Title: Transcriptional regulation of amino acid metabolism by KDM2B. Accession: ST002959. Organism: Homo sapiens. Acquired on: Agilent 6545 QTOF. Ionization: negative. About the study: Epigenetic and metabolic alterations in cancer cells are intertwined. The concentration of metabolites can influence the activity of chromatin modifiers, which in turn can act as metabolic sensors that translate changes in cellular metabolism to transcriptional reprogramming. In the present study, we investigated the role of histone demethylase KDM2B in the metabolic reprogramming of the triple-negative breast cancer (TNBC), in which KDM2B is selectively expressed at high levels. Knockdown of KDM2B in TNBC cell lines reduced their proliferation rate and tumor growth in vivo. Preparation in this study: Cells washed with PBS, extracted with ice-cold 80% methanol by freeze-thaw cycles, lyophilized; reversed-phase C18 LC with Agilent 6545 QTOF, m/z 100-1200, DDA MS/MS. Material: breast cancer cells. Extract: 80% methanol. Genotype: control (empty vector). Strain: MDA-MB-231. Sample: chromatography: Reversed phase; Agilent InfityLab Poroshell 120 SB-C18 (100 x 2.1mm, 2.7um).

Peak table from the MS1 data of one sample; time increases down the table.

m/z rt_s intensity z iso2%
105.0178 35 1.6e6 - -
164.9260 58 4.0e5 - -
158.9775 60 2.1e7 1 15
174.9552 60 5.4e6 - -
288.9367 60 2.8e6 1 14
130.9824 60 2.2e6 1 14
386.9394 60 1.7e6 1 39
188.9884 60 1.5e6 - -
402.9172 60 1.2e6 1 27
148.9487 60 1.1e6 1 49
218.9991 60 7.0e5 1 13
262.9304 60 6.0e5 1 57
204.9660 60 4.4e5 - -
516.8975 60 3.9e5 - -
170.8322 60 3.8e5 - -
272.9593 61 7.9e6 1 25
408.9333 62 1.7e6 - -
340.9463 62 1.5e6 1 -
242.9431 62 1.1e6 - -
356.9241 62 6.8e5 - -
424.9113 62 6.4e5 - -
410.9300 62 4.1e5 - -
226.9653 62 5.8e6 1 15
294.9536 62 5.1e6 1 13
476.9219 62 8.5e5 1 -
544.9094 62 6.9e5 - -
310.9310 62 6.7e5 - -
612.8968 62 5.9e5 1 35
173.0055 62 5.9e5 - -
362.9409 63 6.5e6 1 12
430.9287 63 2.7e6 1 14
498.9167 63 2.1e6 1 14
142.9951 63 2.0e6 - -
566.9023 63 2.0e6 1 -
634.8904 63 1.4e6 1 13
702.8795 63 1.2e6 1 17
278.9712 63 8.6e5 - -
378.9175 63 7.8e5 - -
514.8918 63 6.3e5 - -
582.8803 63 6.0e5 - -
446.9057 63 6.0e5 - -
650.8675 63 5.9e5 - -
210.9827 63 4.9e5 - -
680.8832 63 4.7e5 1 -
770.8676 64 8.5e5 1 20
346.9585 64 8.2e5 - -
414.9460 64 7.1e5 - -
713.8767 64 6.4e5 - -
747.8688 64 5.8e5 2 -
838.8523 64 5.7e5 1 16
482.9327 64 5.4e5 - -
718.8548 64 4.7e5 1 18
781.8632 64 4.6e5 1 -
721.8632 64 4.4e5 - -
815.8568 64 4.3e5 1 -
550.9218 64 4.2e5 - -
618.9097 64 4.2e5 - -
645.8879 64 4.1e5 - -
687.8705 64 4.1e5 - -
883.8459 64 3.9e5 1 -
755.8560 64 3.9e5 - -
248.9599 64 2.1e7 1 2
316.9474 64 2.0e7 1 2
384.9353 64 1.4e7 1 -
452.9233 64 1.3e7 1 -
180.9721 64 1.0e7 1 1
520.9114 64 1.0e7 1 4
588.8982 64 9.1e6 1 -
656.8861 64 6.8e6 1 -
724.8721 64 5.1e6 1 -
792.8612 64 3.6e6 1 5
860.8454 64 2.1e6 - -
536.8851 64 1.9e6 - -
468.8967 64 1.8e6 - -
604.8731 64 1.6e6 - -
400.9094 64 1.6e6 1 -
332.9221 64 1.6e6 - -
672.8607 64 1.5e6 - -
690.8791 64 1.5e6 - -
622.8920 64 1.3e6 - -
740.8460 64 1.2e6 - -
928.8352 64 1.2e6 - -
808.8335 64 1.0e6 - -
732.8589 64 8.9e5 1 -
766.8535 64 8.1e5 - -
664.8732 64 6.8e5 - -
876.8216 64 6.1e5 - -
679.8810 64 5.3e5 - -
657.3878 64 4.0e5 - -
112.9842 65 5.0e7 1 1
338.9886 65 5.8e6 1 -
360.9715 65 1.5e6 - -
264.9343 65 1.1e6 - -
428.9584 65 1.0e6 - -
402.8817 65 4.4e5 - -
128.9584 65 4.3e5 - -
176.9352 66 5.6e6 - -
266.9055 66 9.7e5 - -
164.9561 66 2.4e7 - -
216.9278 66 1.5e7 - -
